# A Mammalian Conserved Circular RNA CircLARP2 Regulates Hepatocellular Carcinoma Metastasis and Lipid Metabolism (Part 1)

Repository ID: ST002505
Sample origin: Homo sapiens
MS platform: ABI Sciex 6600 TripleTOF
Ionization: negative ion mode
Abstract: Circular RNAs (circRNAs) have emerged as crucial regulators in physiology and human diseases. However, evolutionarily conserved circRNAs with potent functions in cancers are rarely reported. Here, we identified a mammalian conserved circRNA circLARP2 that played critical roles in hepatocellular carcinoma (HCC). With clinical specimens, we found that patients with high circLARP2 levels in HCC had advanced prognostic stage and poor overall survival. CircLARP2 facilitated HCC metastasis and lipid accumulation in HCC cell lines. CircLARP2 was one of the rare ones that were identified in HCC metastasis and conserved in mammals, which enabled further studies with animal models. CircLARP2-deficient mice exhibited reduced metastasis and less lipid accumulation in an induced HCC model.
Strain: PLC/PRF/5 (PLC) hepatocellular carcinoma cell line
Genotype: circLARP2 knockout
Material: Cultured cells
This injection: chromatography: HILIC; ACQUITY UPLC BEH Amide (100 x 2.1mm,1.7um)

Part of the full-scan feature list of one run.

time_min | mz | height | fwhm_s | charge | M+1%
9.00 | 1247.7289 | 1.4e5 | 5 | - | -
9.00 | 1481.0507 | 1.0e5 | 7 | - | -
9.01 | 810.5306 | 8.3e5 | 10 | 1 | 45
9.01 | 841.5244 | 8.1e5 | 18 | - | -
9.01 | 820.5517 | 7.6e5 | 7 | 1 | 50
9.01 | 684.5444 | 6.9e5 | 6 | 1 | 45
9.01 | 720.5224 | 4.1e5 | 9 | 1 | 46
9.01 | 902.5942 | 1.8e5 | 9 | 1 | 61
9.01 | 1556.0938 | 1.1e5 | 18 | - | -
9.01 | 1517.0829 | 1.1e5 | 10 | - | -
9.01 | 456.4075 | 1.1e5 | 5 | - | -
9.03 | 735.5698 | 8.9e5 | 7 | - | -
9.03 | 758.5369 | 5.7e5 | 13 | 1 | 39
9.03 | 491.3429 | 4.0e5 | 6 | 1 | 33
9.03 | 843.5276 | 3.3e5 | 7 | - | -
9.03 | 864.5793 | 3.0e5 | 9 | 1 | 67
9.03 | 675.5469 | 1.7e5 | 8 | 1 | 46
9.03 | 796.5159 | 1.6e5 | 8 | - | -
9.03 | 907.6224 | 1.5e5 | 7 | - | -
9.03 | 903.4947 | 1.4e5 | 13 | - | -
9.03 | 586.4624 | 1.2e5 | 4 | - | -
9.05 | 927.5251 | 9.2e5 | 5 | 1 | 46
9.05 | 830.4977 | 8.2e5 | 6 | 1 | 59
9.05 | 772.5161 | 7.2e5 | 10 | - | -
9.05 | 680.4894 | 3.5e5 | 7 | 1 | 59
9.05 | 761.5566 | 3.2e5 | 9 | - | -
9.05 | 780.5779 | 2.8e5 | 7 | 1 | 58
9.05 | 716.5708 | 2.7e5 | 6 | 1 | 57
9.05 | 898.4864 | 1.7e5 | 4 | - | -
9.05 | 811.5727 | 1.5e5 | 7 | - | -
9.05 | 875.5606 | 1.3e5 | 5 | - | -
9.05 | 889.5802 | 1.1e5 | 6 | - | -
9.07 | 977.5418 | 6.9e5 | 5 | 1 | 43
9.07 | 550.4856 | 5.7e5 | 8 | 1 | 38
9.07 | 986.5391 | 4.4e5 | 4 | 1 | 73
9.07 | 596.4914 | 4.3e5 | 8 | 1 | 38
9.07 | 760.4933 | 2.1e5 | 4 | 1 | 55
9.07 | 823.5355 | 1.5e5 | 8 | - | -
9.07 | 718.5062 | 1.3e5 | 5 | - | -
9.07 | 1408.8371 | 1.3e5 | 12 | - | -
9.08 | 980.5199 | 3.8e5 | 5 | 1 | 56
9.08 | 1665.1019 | 3.7e5 | 4 | 1 | 94
9.08 | 1569.0775 | 2.8e5 | 4 | 1 | 73
9.08 | 1716.1197 | 2.6e5 | 4 | - | -
9.08 | 1594.1113 | 2.3e5 | 5 | 1 | 87
9.08 | 964.5439 | 1.0e5 | 4 | - | -
9.10 | 1656.1274 | 1.1e6 | 4 | 1 | 85
9.10 | 794.5600 | 4.0e5 | 8 | 1 | 73
9.10 | 840.5353 | 3.4e5 | 6 | - | -
9.10 | 846.5668 | 2.4e5 | 4 | - | -
9.10 | 1691.1140 | 2.4e5 | 5 | - | -
9.10 | 1273.7683 | 2.2e5 | 4 | 1 | 61
9.10 | 1607.1097 | 1.9e5 | 4 | - | -
9.12 | 1466.0883 | 4.8e5 | 12 | - | -
9.12 | 1621.1182 | 4.8e5 | 3 | 1 | 92
9.12 | 1562.1048 | 3.6e5 | 5 | - | -
9.12 | 1614.1224 | 3.3e5 | 3 | - | -
9.12 | 1612.1217 | 3.1e5 | 4 | - | -
9.12 | 1564.1139 | 2.2e5 | 3 | - | -
9.14 | 877.5287 | 8.1e5 | 11 | 1 | 41
9.14 | 1503.1190 | 4.8e5 | 6 | 1 | 70
9.14 | 1477.1074 | 3.9e5 | 5 | 1 | 50
9.14 | 674.5145 | 3.8e5 | 5 | - | -
9.14 | 1511.1201 | 3.3e5 | 7 | 1 | 123
9.14 | 1491.1155 | 3.0e5 | 6 | - | -
9.15 | 1518.1271 | 1.2e6 | 7 | 1 | 101
9.15 | 694.4847 | 7.1e5 | 12 | 1 | 44
9.15 | 738.5430 | 4.6e5 | 11 | - | -
9.15 | 913.5732 | 3.6e5 | 12 | - | -
9.17 | 1588.1212 | 9.9e5 | 8 | 1 | 95
9.17 | 811.5585 | 2.8e5 | 4 | - | -
9.17 | 1529.1304 | 2.6e5 | 10 | - | -
9.18 | 724.4949 | 6.9e5 | 7 | - | -
9.18 | 644.4688 | 4.7e5 | 8 | - | -
9.20 | 737.5393 | 8.8e5 | 11 | - | -
9.20 | 754.5430 | 5.7e5 | 12 | - | -
9.20 | 809.5190 | 3.2e5 | 7 | - | -
9.20 | 616.4732 | 2.4e5 | 5 | - | -
9.21 | 659.4671 | 3.9e5 | 7 | - | -
9.21 | 764.5580 | 3.6e5 | 7 | - | -
9.21 | 668.4670 | 3.5e5 | 5 | - | -
9.21 | 217.8012 | 3.1e5 | 8 | - | -
9.23 | 912.5689 | 1.1e6 | 13 | - | -
9.23 | 812.5259 | 8.9e5 | 6 | - | -
9.23 | 765.5785 | 8.3e5 | 5 | - | -
9.23 | 761.5355 | 7.5e5 | 8 | - | -
9.23 | 674.4788 | 6.5e5 | 14 | 1 | 61
9.23 | 1530.1566 | 4.7e5 | 5 | 1 | 58
9.23 | 701.5310 | 3.3e5 | 6 | - | -
9.24 | 770.5149 | 1.2e6 | 8 | 1 | 62
9.24 | 1612.1484 | 1.1e6 | 5 | 1 | 111
9.24 | 1537.1019 | 8.4e5 | 7 | 1 | 125
9.24 | 1582.1135 | 5.5e5 | 7 | 1 | 117
9.24 | 265.1482 | 5.1e5 | 10 | - | -
9.24 | 822.5710 | 5.1e5 | 9 | - | -
9.24 | 670.4842 | 5.0e5 | 6 | - | -
9.24 | 772.5884 | 4.3e5 | 7 | - | -
9.24 | 897.5518 | 4.0e5 | 7 | - | -
9.24 | 944.5674 | 3.2e5 | 4 | - | -
9.24 | 401.0790 | 2.9e5 | 5 | - | -
9.24 | 293.1765 | 2.6e5 | 15 | - | -
9.26 | 974.6059 | 6.9e5 | 5 | 1 | 72
9.26 | 231.9317 | 4.2e5 | 5 | - | -
9.26 | 937.5842 | 4.0e5 | 5 | - | -
9.26 | 1521.0904 | 3.8e5 | 6 | 1 | 113
9.28 | 1541.0669 | 9.7e5 | 5 | 1 | 75
9.28 | 856.5128 | 5.7e5 | 6 | - | -
9.29 | 1639.1701 | 4.4e5 | 4 | - | -
9.31 | 1566.0782 | 9.7e5 | 6 | 1 | 141
9.31 | 1547.1066 | 2.3e5 | 5 | - | -
9.33 | 1576.0807 | 6.0e5 | 9 | 1 | 113
9.33 | 746.5364 | 5.0e5 | 10 | - | -
9.33 | 734.5376 | 5.0e5 | 7 | - | -
9.33 | 766.5157 | 4.0e5 | 4 | - | -
9.33 | 784.5529 | 3.7e5 | 11 | - | -
9.33 | 848.5864 | 3.3e5 | 5 | - | -
9.34 | 714.5579 | 1.1e6 | 8 | 1 | 32
9.34 | 722.5361 | 9.3e5 | 7 | 1 | 49
9.34 | 1542.1103 | 4.0e5 | 5 | - | -
9.36 | 760.5581 | 1.2e6 | 9 | 1 | 38
9.36 | 1505.1304 | 6.5e5 | 7 | 1 | 88
9.37 | 713.5641 | 1.1e6 | 9 | - | -
9.39 | 717.4734 | 6.5e5 | 11 | 1 | 72
9.39 | 906.5084 | 4.6e5 | 11 | - | -
9.39 | 1773.1149 | 4.5e5 | 5 | - | -
9.39 | 253.2177 | 2.9e5 | 14 | - | -
9.41 | 953.5396 | 7.2e5 | 9 | 1 | 52
9.41 | 886.0381 | 4.9e5 | 5 | - | -
9.42 | 837.5865 | 1.1e6 | 9 | - | -
9.42 | 1667.1209 | 3.3e5 | 4 | - | -
9.44 | 899.5694 | 1.2e6 | 8 | 1 | 53
9.44 | 1643.1161 | 9.2e5 | 8 | 1 | 95
9.44 | 1070.6882 | 6.1e5 | 5 | - | -
9.44 | 508.4749 | 5.0e5 | 4 | - | -
9.44 | 894.5514 | 2.9e5 | 4 | - | -
9.46 | 1492.0638 | 6.8e5 | 11 | - | -
9.46 | 659.5153 | 5.9e5 | 7 | - | -
9.46 | 932.6349 | 4.9e5 | 6 | - | -
9.46 | 217.7953 | 3.4e5 | 20 | - | -
9.47 | 865.5821 | 4.3e5 | 10 | - | -
9.47 | 743.4879 | 3.4e5 | 14 | - | -
9.47 | 1545.0955 | 3.0e5 | 20 | - | -
9.49 | 712.4952 | 6.2e5 | 7 | - | -
9.49 | 758.5134 | 4.8e5 | 4 | - | -
9.50 | 1518.0803 | 1.1e6 | 9 | 1 | 107
9.50 | 802.1561 | 8.8e5 | 10 | 1 | 46
9.50 | 802.9941 | 7.9e5 | 10 | 1 | 43
9.50 | 726.5108 | 4.5e5 | 18 | 1 | 59
9.50 | 749.5562 | 4.2e5 | 4 | - | -
9.50 | 1602.0977 | 3.6e5 | 14 | - | -
9.50 | 1628.1136 | 2.6e5 | 16 | 1 | 97
9.52 | 673.4835 | 8.0e5 | 11 | 1 | 39
9.53 | 1478.0636 | 9.7e5 | 7 | 1 | 114
9.53 | 1452.0490 | 7.0e5 | 7 | 1 | 99
9.53 | 1493.0703 | 6.4e5 | 10 | - | -
9.53 | 1505.0866 | 4.3e5 | 8 | - | -
9.53 | 787.5714 | 2.9e5 | 7 | - | -
9.55 | 758.5401 | 6.9e5 | 7 | 1 | 49
9.55 | 699.5010 | 2.9e5 | 22 | - | -
9.55 | 798.5694 | 2.8e5 | 8 | - | -
9.55 | 1596.1135 | 2.7e5 | 10 | 1 | 119
9.57 | 856.5146 | 3.6e5 | 8 | 1 | 61
9.58 | 365.3432 | 4.3e5 | 5 | - | -
9.58 | 851.5646 | 2.2e5 | 10 | - | -
9.60 | 1566.1168 | 1.0e6 | 7 | 1 | 102
9.60 | 902.5549 | 4.4e5 | 8 | 1 | 61
9.60 | 1496.0924 | 3.7e5 | 5 | 1 | 104
9.60 | 1637.1599 | 2.4e5 | 9 | - | -
9.60 | 812.5832 | 2.1e5 | 6 | - | -
9.61 | 761.5819 | 8.1e5 | 9 | - | -
9.61 | 534.4912 | 7.9e5 | 6 | - | -
9.61 | 1544.0959 | 3.8e5 | 14 | - | -
9.61 | 803.1397 | 3.7e5 | 7 | - | -
9.63 | 802.9668 | 6.8e5 | 7 | 1 | 55
9.63 | 1481.1345 | 6.2e5 | 6 | 1 | 97
9.63 | 1539.1463 | 3.7e5 | 7 | 1 | 107
9.63 | 824.5838 | 3.7e5 | 14 | - | -
9.63 | 932.5220 | 3.1e5 | 17 | - | -
9.63 | 841.5820 | 3.1e5 | 14 | - | -
9.63 | 1570.1199 | 2.6e5 | 14 | - | -
9.64 | 1454.1673 | 4.9e5 | 4 | 1 | 71
9.64 | 1477.1159 | 4.6e5 | 5 | - | -
9.66 | 1502.1305 | 1.2e6 | 6 | 1 | 95
9.66 | 871.5541 | 9.9e5 | 19 | 1 | 39
9.66 | 1449.1506 | 5.5e5 | 5 | 1 | 63
9.68 | 784.5523 | 8.7e5 | 8 | 1 | 40
9.68 | 817.5725 | 6.2e5 | 8 | 1 | 81
9.68 | 824.5460 | 3.0e5 | 13 | - | -
9.68 | 848.5474 | 3.0e5 | 12 | - | -
9.68 | 813.5527 | 2.9e5 | 15 | - | -
9.69 | 1618.1455 | 6.7e5 | 8 | 1 | 112
9.69 | 1388.0611 | 5.9e5 | 4 | 1 | 87
9.69 | 1533.1637 | 5.4e5 | 5 | - | -
9.69 | 780.5792 | 5.3e5 | 10 | 1 | 55
9.69 | 1528.1435 | 4.3e5 | 6 | 1 | 110
9.69 | 1394.0815 | 2.8e5 | 6 | - | -
9.69 | 1572.1126 | 2.0e5 | 14 | - | -
9.69 | 794.5356 | 2.0e5 | 5 | - | -
9.71 | 1446.0588 | 8.6e5 | 8 | 1 | 102
9.71 | 658.4843 | 3.5e5 | 7 | - | -
9.71 | 863.6342 | 3.0e5 | 6 | - | -
9.71 | 1644.1646 | 2.9e5 | 5 | - | -
9.71 | 1420.0436 | 2.6e5 | 5 | - | -
9.71 | 217.7900 | 2.1e5 | 19 | - | -
9.73 | 800.5636 | 1.0e6 | 10 | 1 | 73
9.73 | 1646.1402 | 3.2e5 | 16 | - | -
9.73 | 828.1525 | 3.0e5 | 9 | - | -
9.73 | 688.1672 | 1.8e5 | 5 | - | -
9.73 | 253.2178 | 1.3e5 | 13 | - | -
9.74 | 761.5555 | 7.3e5 | 5 | - | -
9.74 | 1612.1590 | 7.0e5 | 7 | 1 | 87
9.74 | 756.4831 | 7.0e5 | 7 | 1 | 48
9.74 | 822.5681 | 4.3e5 | 8 | 1 | 55
9.74 | 206.9726 | 2.6e5 | 47 | - | -
9.74 | 818.5390 | 2.6e5 | 8 | - | -
9.74 | 231.9321 | 2.0e5 | 17 | - | -
9.74 | 1571.1168 | 2.0e5 | 6 | - | -
9.74 | 688.8348 | 1.9e5 | 5 | - | -
9.74 | 700.5001 | 1.4e5 | 5 | - | -
9.76 | 899.5683 | 1.1e6 | 10 | 1 | 52
9.76 | 1472.0739 | 1.0e6 | 10 | 1 | 85
9.76 | 890.5935 | 8.1e5 | 6 | 1 | 63
9.76 | 750.5326 | 5.1e5 | 9 | - | -
9.76 | 1574.1356 | 2.7e5 | 6 | 1 | 99
9.76 | 868.4699 | 2.1e5 | 6 | - | -
9.76 | 754.5439 | 1.7e5 | 7 | - | -
9.77 | 1522.0935 | 1.2e6 | 11 | 1 | 88
9.77 | 806.4989 | 1.0e6 | 7 | 1 | 52
9.77 | 1496.0735 | 9.4e5 | 9 | 1 | 78
9.77 | 1478.0260 | 6.4e5 | 5 | 1 | 70
9.77 | 1518.1160 | 5.0e5 | 8 | - | -
9.77 | 806.5934 | 4.6e5 | 7 | 1 | 61
9.77 | 774.5698 | 3.4e5 | 6 | - | -
9.77 | 738.1515 | 2.9e5 | 6 | - | -
9.77 | 1494.1082 | 1.7e5 | 7 | - | -
9.79 | 1530.0898 | 5.7e5 | 5 | 1 | 109
9.79 | 1620.1634 | 5.6e5 | 7 | 1 | 89
9.79 | 1492.0998 | 4.2e5 | 8 | - | -
9.79 | 937.5847 | 3.0e5 | 4 | - | -
9.81 | 1454.0249 | 4.8e5 | 8 | 1 | 93
9.81 | 1404.0424 | 3.5e5 | 8 | - | -
9.81 | 1471.0602 | 1.8e5 | 5 | - | -
9.82 | 1498.0884 | 6.9e5 | 11 | 1 | 70
9.82 | 1507.1050 | 6.2e5 | 16 | 1 | 45
9.82 | 904.5702 | 5.2e5 | 5 | 1 | 53
9.82 | 1594.1440 | 4.9e5 | 8 | 1 | 101
9.82 | 1504.0461 | 3.8e5 | 6 | 1 | 83
9.82 | 1526.1231 | 3.6e5 | 4 | 1 | 85
9.82 | 1430.0346 | 3.5e5 | 7 | 1 | 78
9.82 | 714.8658 | 2.3e5 | 6 | - | -
9.82 | 1568.1275 | 2.3e5 | 13 | 1 | 100
9.82 | 1525.1005 | 2.1e5 | 8 | - | -
9.82 | 714.1729 | 1.9e5 | 6 | - | -
9.82 | 844.4703 | 1.6e5 | 7 | - | -
9.84 | 782.4977 | 7.4e5 | 10 | 1 | 47
9.84 | 1434.0587 | 3.5e5 | 11 | 1 | 99
9.84 | 744.5506 | 2.7e5 | 9 | - | -
9.84 | 1679.1516 | 1.5e5 | 5 | - | -
9.86 | 1484.0749 | 6.0e5 | 7 | 1 | 74
9.86 | 848.5465 | 3.2e5 | 7 | - | -
9.86 | 851.5620 | 2.3e5 | 15 | - | -
9.86 | 955.5557 | 2.2e5 | 10 | - | -
9.87 | 1221.7855 | 9.0e5 | 6 | 1 | 88
9.87 | 1299.7829 | 5.7e5 | 5 | 1 | 68
9.87 | 1582.1368 | 5.7e5 | 18 | 1 | 101
9.87 | 920.6348 | 5.1e5 | 5 | 1 | 45
9.87 | 930.5871 | 3.0e5 | 5 | 1 | 77
9.87 | 556.4966 | 2.1e5 | 5 | - | -
9.87 | 1573.1121 | 1.9e5 | 7 | - | -
9.87 | 752.5268 | 1.8e5 | 11 | - | -
9.87 | 874.6312 | 1.6e5 | 5 | - | -
9.89 | 832.5122 | 1.2e6 | 7 | 1 | 52
9.89 | 875.5693 | 1.2e6 | 10 | - | -
9.89 | 849.5526 | 1.1e6 | 9 | - | -
9.89 | 1548.1146 | 9.3e5 | 10 | 1 | 96
9.89 | 1531.0666 | 7.0e5 | 4 | - | -
9.89 | 821.5576 | 3.5e5 | 10 | - | -
9.89 | 894.4853 | 2.5e5 | 4 | - | -
9.89 | 1646.1724 | 2.2e5 | 5 | - | -
9.89 | 1598.1405 | 1.9e5 | 5 | 1 | 80
9.91 | 1480.0753 | 7.5e5 | 4 | 1 | 107
9.91 | 1456.0719 | 2.5e5 | 5 | 1 | 76
9.91 | 1608.1539 | 2.1e5 | 6 | - | -
9.92 | 1510.0915 | 8.8e5 | 7 | 1 | 102
9.92 | 1544.1315 | 4.2e5 | 8 | - | -
9.94 | 1506.1113 | 1.0e6 | 7 | - | -
9.94 | 1574.1421 | 8.5e5 | 7 | 1 | 83
9.94 | 863.5619 | 7.2e5 | 9 | 1 | 31
9.94 | 1546.1393 | 3.0e5 | 4 | - | -
9.94 | 1520.1259 | 2.7e5 | 14 | - | -
9.94 | 877.5785 | 1.8e5 | 8 | - | -
9.96 | 1556.1201 | 9.1e5 | 12 | 1 | 100
9.96 | 858.5531 | 8.5e5 | 10 | 1 | 67
9.96 | 1482.1105 | 7.4e5 | 7 | 1 | 70
9.96 | 820.5522 | 3.7e5 | 13 | - | -
9.96 | 824.5831 | 2.2e5 | 4 | - | -
9.96 | 878.5533 | 2.2e5 | 5 | - | -
9.96 | 1633.1268 | 1.9e5 | 4 | - | -
9.97 | 1512.0848 | 1.2e6 | 6 | 1 | 93
9.97 | 1530.0932 | 1.2e6 | 10 | 1 | 102
9.97 | 1460.0733 | 4.5e5 | 13 | 1 | 108
9.99 | 1438.0694 | 1.0e6 | 7 | 1 | 127
9.99 | 790.1593 | 4.3e5 | 10 | - | -
9.99 | 676.4959 | 3.6e5 | 8 | - | -
9.99 | 217.7852 | 2.4e5 | 15 | - | -
10.00 | 876.4729 | 5.3e5 | 9 | 1 | 55
10.00 | 1504.0799 | 4.9e5 | 10 | 1 | 103
10.00 | 436.2846 | 4.2e5 | 7 | - | -
10.00 | 838.5511 | 2.3e5 | 7 | - | -
10.00 | 1635.0897 | 2.2e5 | 5 | - | -
10.02 | 746.1432 | 1.2e6 | 8 | 1 | 49
10.02 | 746.9082 | 8.2e5 | 7 | 1 | 50
10.02 | 327.2341 | 5.5e5 | 9 | - | -
10.02 | 1436.8673 | 5.1e5 | 7 | 1 | 89
10.02 | 1517.0208 | 2.9e5 | 5 | - | -
10.02 | 1601.1595 | 2.7e5 | 10 | - | -
10.03 | 1410.8520 | 5.7e5 | 7 | 1 | 68
10.03 | 1562.1425 | 4.9e5 | 9 | 1 | 90
10.03 | 857.6052 | 4.0e5 | 14 | - | -
10.05 | 1464.0826 | 1.1e6 | 11 | 1 | 73
10.05 | 794.5725 | 9.7e5 | 18 | 1 | 41
10.05 | 1489.0624 | 7.1e5 | 4 | - | -
10.05 | 837.5518 | 5.2e5 | 8 | - | -
10.05 | 1486.0901 | 2.5e5 | 6 | 1 | 111
10.07 | 522.4906 | 8.4e5 | 7 | 1 | 39
10.07 | 876.5739 | 8.4e5 | 18 | - | -
10.07 | 1546.0674 | 4.6e5 | 4 | 1 | 119
10.07 | 1533.1164 | 4.3e5 | 9 | - | -
10.08 | 840.5187 | 1.0e6 | 9 | 1 | 63
10.08 | 726.5113 | 9.8e5 | 6 | 1 | 35
10.08 | 1544.1144 | 9.7e5 | 8 | 1 | 118
10.08 | 866.5944 | 9.5e5 | 8 | 1 | 65
10.08 | 1588.1615 | 4.1e5 | 6 | 1 | 105
10.08 | 1515.0786 | 3.8e5 | 10 | - | -
10.08 | 773.9355 | 1.5e5 | 5 | - | -
10.10 | 1137.7293 | 4.4e5 | 6 | 1 | 64
10.10 | 801.5659 | 4.3e5 | 26 | - | -
10.10 | 808.5148 | 3.9e5 | 10 | 1 | 77
10.10 | 1600.1554 | 3.1e5 | 13 | - | -
10.10 | 1432.0793 | 1.9e5 | 8 | 1 | 105
10.10 | 1602.1461 | 1.5e5 | 7 | - | -
10.11 | 1534.1453 | 1.1e6 | 8 | 1 | 96
10.11 | 1480.1383 | 9.9e5 | 7 | 1 | 78
10.11 | 1458.0936 | 6.1e5 | 7 | 1 | 82
10.11 | 800.5467 | 5.1e5 | 18 | - | -
10.11 | 700.5756 | 4.8e5 | 7 | 1 | 46
10.11 | 1532.1330 | 4.8e5 | 6 | - | -
10.11 | 1478.1214 | 4.3e5 | 8 | 1 | 82
10.11 | 824.6050 | 3.6e5 | 6 | - | -
10.11 | 1573.1629 | 2.8e5 | 16 | - | -
10.11 | 826.5607 | 1.9e5 | 17 | - | -
10.13 | 884.5683 | 6.6e5 | 9 | 1 | 59
10.13 | 1584.1623 | 4.0e5 | 8 | - | -
10.13 | 1541.1180 | 3.6e5 | 7 | - | -
10.13 | 762.9501 | 3.2e5 | 10 | - | -
10.13 | 892.6110 | 2.8e5 | 7 | - | -
10.15 | 734.5128 | 1.1e6 | 8 | 1 | 57
10.15 | 830.5511 | 8.1e5 | 10 | 1 | 49
10.15 | 248.9738 | 7.2e5 | 62 | - | -
10.15 | 1509.1258 | 4.3e5 | 11 | 1 | 58
10.15 | 1547.1502 | 3.0e5 | 7 | - | -
10.15 | 900.5732 | 1.7e5 | 4 | - | -
10.15 | 763.1788 | 1.4e5 | 9 | - | -
10.16 | 1530.1544 | 8.2e5 | 6 | 1 | 105
10.16 | 1462.8833 | 7.0e5 | 10 | 1 | 88
10.16 | 552.5019 | 6.6e5 | 7 | 1 | 36
10.16 | 880.5700 | 4.6e5 | 6 | - | -
10.16 | 1580.1666 | 3.5e5 | 6 | 1 | 93
10.16 | 1548.1333 | 2.1e5 | 12 | - | -
10.16 | 1528.1338 | 1.8e5 | 5 | 1 | 112
10.16 | 813.0041 | 1.8e5 | 4 | - | -
10.18 | 1556.1711 | 7.1e5 | 7 | 1 | 78
10.18 | 598.5074 | 5.1e5 | 5 | 1 | 43
10.18 | 676.4943 | 4.7e5 | 8 | 1 | 47
10.18 | 1554.1488 | 3.7e5 | 8 | 1 | 85
10.18 | 1504.1366 | 3.4e5 | 6 | 1 | 91
10.18 | 1585.1626 | 3.1e5 | 11 | - | -
10.18 | 1516.1129 | 3.0e5 | 10 | 1 | 85
10.18 | 781.5795 | 2.7e5 | 5 | - | -
10.18 | 1610.1797 | 1.9e5 | 6 | 1 | 93
10.18 | 1597.1654 | 1.2e5 | 5 | - | -
10.20 | 688.5311 | 4.8e5 | 8 | - | -
10.20 | 1483.0933 | 4.8e5 | 8 | - | -
10.20 | 832.5143 | 4.7e5 | 8 | 1 | 59
10.20 | 1050.6977 | 2.5e5 | 7 | - | -
10.20 | 1630.1282 | 2.3e5 | 5 | - | -
10.20 | 1543.1351 | 1.5e5 | 15 | - | -
10.21 | 906.5854 | 5.2e5 | 7 | 1 | 56
10.21 | 1655.1562 | 3.9e5 | 7 | 1 | 118
10.21 | 1631.1507 | 3.9e5 | 6 | 1 | 84
10.21 | 1436.8655 | 3.7e5 | 9 | 1 | 67
10.21 | 1659.1484 | 3.0e5 | 5 | 1 | 85
10.23 | 1681.1689 | 5.1e5 | 6 | 1 | 90
10.23 | 1653.0975 | 3.0e5 | 4 | 1 | 85
10.23 | 1637.1013 | 2.2e5 | 5 | - | -
10.24 | 1605.1378 | 8.0e5 | 7 | 1 | 101
10.24 | 1776.1415 | 5.0e5 | 5 | 1 | 127
10.24 | 231.9321 | 4.4e5 | 9 | - | -
10.24 | 874.5996 | 2.6e5 | 8 | - | -
10.24 | 1017.5271 | 2.5e5 | 5 | - | -
